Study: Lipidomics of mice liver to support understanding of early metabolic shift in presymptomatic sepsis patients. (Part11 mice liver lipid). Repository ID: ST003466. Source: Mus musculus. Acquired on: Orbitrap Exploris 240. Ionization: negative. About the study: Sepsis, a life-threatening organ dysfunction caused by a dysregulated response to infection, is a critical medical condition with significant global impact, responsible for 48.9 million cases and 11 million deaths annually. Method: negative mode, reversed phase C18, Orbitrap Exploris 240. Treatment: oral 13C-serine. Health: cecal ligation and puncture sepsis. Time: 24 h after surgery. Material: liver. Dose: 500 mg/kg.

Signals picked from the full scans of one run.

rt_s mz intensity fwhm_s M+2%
394 930.502 1.4e5 7 -
394 998.489 1.1e5 7 -
394 567.088 9.4e4 3 -
394 936.519 8.6e4 7 -
394 494.106 8.2e4 23 -
394 852.508 6.5e4 7 -
394 227.497 6.5e4 7 -
395 215.868 3.0e5 12 -
395 731.176 2.0e5 5 -
395 217.866 1.9e5 13 -
395 231.917 1.1e5 6 -
395 225.799 8.0e4 2 -
395 231.871 6.7e4 14 -
395 228.846 6.5e4 20 -
395 571.192 2.7e5 7 -
395 590.197 1.6e5 5 98
395 229.874 1.5e5 13 -
395 808.533 7.8e4 9 -
395 246.965 7.8e4 11 -
395 440.910 6.9e4 9 -
395 252.927 6.7e4 7 -
396 544.194 1.2e5 8 -
396 486.882 7.4e4 7 -
396 334.939 7.0e4 6 -
396 366.911 6.7e4 12 -
396 204.957 6.3e4 9 -
396 589.200 6.1e4 5 -
396 514.832 6.0e4 5 -
396 582.819 5.8e4 7 -
396 566.835 5.7e4 12 -
397 531.238 9.9e4 7 42
397 856.532 9.4e4 8 -
397 308.907 8.8e4 31 -
397 277.184 7.0e4 15 -
397 560.819 6.0e4 21 -
397 245.983 5.6e4 10 -
397 310.931 2.8e5 36 -
397 508.876 2.7e5 9 -
397 248.960 2.6e5 7 -
397 530.270 2.3e5 4 -
397 485.273 1.7e5 5 -
397 226.966 1.6e5 8 -
397 638.834 1.5e5 9 -
397 576.863 1.4e5 9 -
397 297.153 1.4e5 12 -
397 570.199 1.2e5 7 -
397 446.906 1.2e5 6 -
397 599.228 1.1e5 5 -
397 790.513 1.0e5 9 -
397 356.923 1.0e5 6 -
397 274.960 9.9e4 10 -
397 560.212 9.8e4 7 -
397 575.357 8.5e4 6 -
397 514.893 6.8e4 11 -
397 265.148 6.4e4 14 -
397 641.312 6.3e4 7 -
397 562.338 6.2e4 7 -
397 592.837 6.2e4 18 -
397 778.516 6.0e4 5 -
397 632.817 5.8e4 15 -
397 586.820 5.8e4 12 -
397 498.848 5.8e4 8 -
397 326.188 5.6e4 9 -
398 887.670 3.2e5 5 18
398 931.678 3.2e5 6 21
398 563.334 2.6e5 8 -
398 486.280 1.9e5 5 -
398 610.254 1.8e5 5 35
398 343.994 1.7e5 11 -
398 531.350 1.6e5 5 -
398 208.977 1.6e5 12 -
398 514.275 1.5e5 5 -
398 248.849 1.4e5 6 -
398 246.852 1.3e5 6 -
398 605.381 1.0e5 7 -
398 561.374 9.7e4 6 -
398 524.850 9.3e4 7 -
398 316.887 9.0e4 18 -
398 930.680 8.9e4 5 -
398 456.862 8.8e4 12 -
398 250.847 8.7e4 5 -
398 529.279 8.6e4 5 -
398 291.200 7.1e4 17 -
398 504.247 7.1e4 5 -
398 529.238 7.0e4 4 -
398 544.231 7.0e4 6 -
398 272.959 6.9e4 7 -
398 554.222 6.8e4 6 -
398 545.232 6.5e4 4 -
398 278.908 6.3e4 32 -
398 530.241 5.9e4 5 -
398 212.929 5.8e4 16 -
399 570.846 2.4e5 8 -
399 545.346 2.3e5 6 -
399 519.327 1.4e5 7 30
399 544.350 1.0e5 6 -
399 446.845 9.0e4 11 -
399 289.938 8.2e4 12 -
399 294.953 7.7e4 8 -
399 322.887 7.3e4 13 -
399 290.934 6.9e4 9 -
399 458.862 5.9e4 5 -
399 546.233 5.8e4 3 -
399 528.238 5.6e4 5 -
399 214.783 5.6e4 5 -
399 418.894 7.5e4 53 -
399 833.591 5.9e4 5 -
399 384.875 5.6e4 6 -
400 565.331 8.3e4 6 -
400 739.541 7.5e4 4 -
401 737.536 1.3e5 6 -
401 543.225 7.7e4 7 -
401 1013.495 5.6e4 3 -
401 805.525 5.6e4 3 -
401 945.511 1.1e5 5 -
401 883.539 9.9e4 3 55
401 1246.452 7.5e4 3 -
401 212.946 6.7e4 14 -
401 764.556 6.1e4 3 -
402 1038.481 1.3e5 4 -
402 1179.464 1.0e5 4 -
402 1066.485 9.8e4 16 -
402 347.020 6.8e4 5 -
403 877.523 1.9e5 6 -
403 1118.499 7.6e4 3 -
403 1132.464 7.1e4 5 -
403 318.023 6.7e4 3 -
403 1184.479 6.7e4 3 -
403 205.988 3.3e5 3 -
403 522.195 2.4e5 4 -
403 1109.476 2.4e5 5 -
403 239.903 1.6e5 7 -
403 281.950 1.1e5 6 -
404 712.492 2.4e5 8 -
404 925.506 7.3e4 4 -
404 417.207 6.8e4 5 -
405 790.536 2.7e5 10 -
405 607.328 2.7e5 29 -
405 817.157 2.7e5 5 72
405 939.161 1.8e5 5 108
405 239.060 1.7e5 15 -
405 727.107 1.5e5 6 -
405 1000.490 1.2e5 12 -
405 313.078 1.2e5 10 -
405 877.215 1.1e5 9 -
405 344.135 9.0e4 11 -
405 992.486 7.7e4 5 -
405 935.528 3.1e5 14 -
405 203.082 2.1e5 8 -
405 212.644 1.4e5 8 -
405 227.493 8.3e4 10 -
406 843.534 3.1e5 12 -
406 201.071 2.5e5 6 -
406 984.539 2.3e5 11 -
406 805.104 9.6e4 11 -
406 535.289 9.4e4 7 -
406 879.215 9.4e4 12 -
406 853.624 9.3e4 5 -
406 212.637 7.7e4 10 -
407 791.542 2.3e5 8 -
407 203.074 2.3e5 7 -
407 998.493 2.1e5 12 -
407 608.331 1.5e5 6 -
407 972.491 1.2e5 13 -
407 1064.485 1.2e5 24 -
407 996.492 1.4e5 12 -
407 863.537 1.4e5 9 -
407 905.528 7.7e4 7 -
407 227.497 6.7e4 6 -
408 966.544 2.0e5 7 -
408 936.532 1.9e5 12 -
408 878.216 1.1e5 9 -
408 212.894 8.1e4 9 -
409 985.541 1.7e5 8 -
409 1132.468 1.1e5 9 -
409 1171.446 9.0e4 6 -
409 1001.494 8.0e4 10 -
409 417.207 8.0e4 5 -
409 445.239 7.8e4 12 -
409 922.492 7.8e4 5 -
410 970.492 2.7e5 14 -
410 965.543 2.4e5 12 -
410 803.105 1.8e5 9 -
410 999.496 1.3e5 12 -
410 977.510 1.1e5 6 -
410 770.512 1.0e5 5 -
410 495.244 9.4e4 26 -
410 967.544 8.4e4 5 -
410 960.479 8.0e4 7 -
410 751.532 7.6e4 6 -
410 300.013 7.5e4 5 -
410 1110.475 3.0e5 13 29
410 910.515 1.6e5 7 -
410 904.526 1.5e5 11 -
410 1032.528 1.1e5 15 -
410 1080.528 1.0e5 24 -
411 1002.507 1.8e5 13 -
411 1039.485 1.2e5 14 -
411 992.487 1.2e5 9 -
411 806.495 9.9e4 10 -
